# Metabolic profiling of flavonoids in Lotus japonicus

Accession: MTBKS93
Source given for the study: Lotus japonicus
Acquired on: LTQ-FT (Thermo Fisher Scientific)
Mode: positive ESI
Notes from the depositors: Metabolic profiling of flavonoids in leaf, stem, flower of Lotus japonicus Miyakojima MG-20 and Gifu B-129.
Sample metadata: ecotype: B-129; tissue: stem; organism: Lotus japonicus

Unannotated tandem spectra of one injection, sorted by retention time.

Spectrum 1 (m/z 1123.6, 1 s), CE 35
Small, ≤ 5 %: 995.5 1037.7 1095.6 | Medium, 5–30 %: 994.5 1067.7 1105.7 1106.6 1107.6 | Large, > 30 %: 1065.6 1066.6

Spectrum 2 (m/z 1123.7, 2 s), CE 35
Small, ≤ 5 %: 1037.6 1095.7 | Medium, 5–30 %: 994.6 995.6 1067.6 1105.6 1106.7 1107.8 | Large, > 30 %: 1065.6 1066.6

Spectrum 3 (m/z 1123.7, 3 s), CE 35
Small, ≤ 5 %: 995.6 1037.6 1038.6 1095.7 1107.8 | Medium, 5–30 %: 994.5 1067.6 1105.7 1106.7 | Large, > 30 %: 1065.6 1066.6

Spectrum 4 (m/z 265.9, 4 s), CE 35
Large, > 30 %: 249.1

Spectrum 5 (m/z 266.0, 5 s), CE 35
Large, > 30 %: 249.1

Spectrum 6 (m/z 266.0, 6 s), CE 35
Large, > 30 %: 249.0

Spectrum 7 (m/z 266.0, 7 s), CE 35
Large, > 30 %: 249.1

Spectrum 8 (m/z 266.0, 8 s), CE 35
Large, > 30 %: 249.0

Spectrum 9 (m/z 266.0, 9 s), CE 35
Large, > 30 %: 249.0

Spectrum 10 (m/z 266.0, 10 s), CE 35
Large, > 30 %: 249.0

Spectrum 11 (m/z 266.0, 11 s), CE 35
Large, > 30 %: 249.1

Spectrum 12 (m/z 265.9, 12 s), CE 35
Large, > 30 %: 249.1

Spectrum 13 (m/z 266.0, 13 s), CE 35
Large, > 30 %: 249.1

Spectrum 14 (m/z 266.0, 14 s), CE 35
Large, > 30 %: 249.1

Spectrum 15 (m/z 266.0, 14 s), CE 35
Large, > 30 %: 249.0

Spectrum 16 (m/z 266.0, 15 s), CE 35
Large, > 30 %: 249.1

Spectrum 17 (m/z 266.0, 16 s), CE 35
Large, > 30 %: 249.1

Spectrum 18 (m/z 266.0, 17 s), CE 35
Large, > 30 %: 249.0

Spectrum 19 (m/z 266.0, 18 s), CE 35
Large, > 30 %: 249.1

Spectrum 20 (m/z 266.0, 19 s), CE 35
Large, > 30 %: 249.1

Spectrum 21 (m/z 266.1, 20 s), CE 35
Large, > 30 %: 249.1

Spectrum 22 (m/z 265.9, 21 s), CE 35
Large, > 30 %: 249.1

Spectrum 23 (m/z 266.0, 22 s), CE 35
Large, > 30 %: 249.0

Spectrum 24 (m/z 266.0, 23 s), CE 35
Large, > 30 %: 249.0

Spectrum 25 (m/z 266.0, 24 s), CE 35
Large, > 30 %: 249.0

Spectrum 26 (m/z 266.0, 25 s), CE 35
Large, > 30 %: 249.1

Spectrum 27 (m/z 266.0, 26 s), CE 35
Large, > 30 %: 249.0

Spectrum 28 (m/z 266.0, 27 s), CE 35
Large, > 30 %: 249.2

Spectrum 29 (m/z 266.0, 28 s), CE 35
Large, > 30 %: 249.2

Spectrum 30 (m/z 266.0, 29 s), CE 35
Large, > 30 %: 249.1

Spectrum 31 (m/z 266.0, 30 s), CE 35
Large, > 30 %: 249.0

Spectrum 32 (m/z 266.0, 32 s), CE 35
Large, > 30 %: 249.0

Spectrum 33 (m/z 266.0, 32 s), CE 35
Large, > 30 %: 249.1

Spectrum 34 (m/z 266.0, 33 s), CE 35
Large, > 30 %: 249.1

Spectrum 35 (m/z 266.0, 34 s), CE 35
Large, > 30 %: 249.1

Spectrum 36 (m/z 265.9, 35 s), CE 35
Large, > 30 %: 249.1

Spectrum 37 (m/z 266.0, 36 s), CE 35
Large, > 30 %: 249.0

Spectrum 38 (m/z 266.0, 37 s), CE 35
Large, > 30 %: 249.1

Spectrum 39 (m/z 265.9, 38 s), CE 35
Large, > 30 %: 249.0

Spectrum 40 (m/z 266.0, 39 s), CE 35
Large, > 30 %: 249.2

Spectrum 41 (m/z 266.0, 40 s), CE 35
Large, > 30 %: 249.1

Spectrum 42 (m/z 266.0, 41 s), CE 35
Large, > 30 %: 249.1

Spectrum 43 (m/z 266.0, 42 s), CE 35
Large, > 30 %: 249.2

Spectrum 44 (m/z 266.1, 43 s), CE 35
Large, > 30 %: 249.0

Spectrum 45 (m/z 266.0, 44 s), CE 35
Large, > 30 %: 249.2

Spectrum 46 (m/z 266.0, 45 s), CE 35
Large, > 30 %: 249.0

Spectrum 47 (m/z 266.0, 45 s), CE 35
Large, > 30 %: 249.0

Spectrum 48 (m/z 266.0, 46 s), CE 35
Large, > 30 %: 249.0

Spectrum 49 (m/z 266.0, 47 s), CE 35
Large, > 30 %: 249.0

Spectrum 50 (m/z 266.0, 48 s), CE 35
Large, > 30 %: 249.1

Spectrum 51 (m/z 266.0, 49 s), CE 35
Large, > 30 %: 249.0

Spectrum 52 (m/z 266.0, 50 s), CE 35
Large, > 30 %: 249.0

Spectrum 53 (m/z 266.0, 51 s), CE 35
Large, > 30 %: 249.1

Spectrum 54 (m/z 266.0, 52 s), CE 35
Large, > 30 %: 249.1

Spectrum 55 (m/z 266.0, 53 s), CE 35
Large, > 30 %: 249.0

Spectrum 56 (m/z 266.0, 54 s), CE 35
Large, > 30 %: 249.1

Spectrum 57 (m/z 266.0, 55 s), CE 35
Large, > 30 %: 249.1

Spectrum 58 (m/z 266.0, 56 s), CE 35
Large, > 30 %: 249.0

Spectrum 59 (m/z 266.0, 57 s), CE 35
Large, > 30 %: 249.1

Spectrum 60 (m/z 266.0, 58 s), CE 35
Large, > 30 %: 249.1
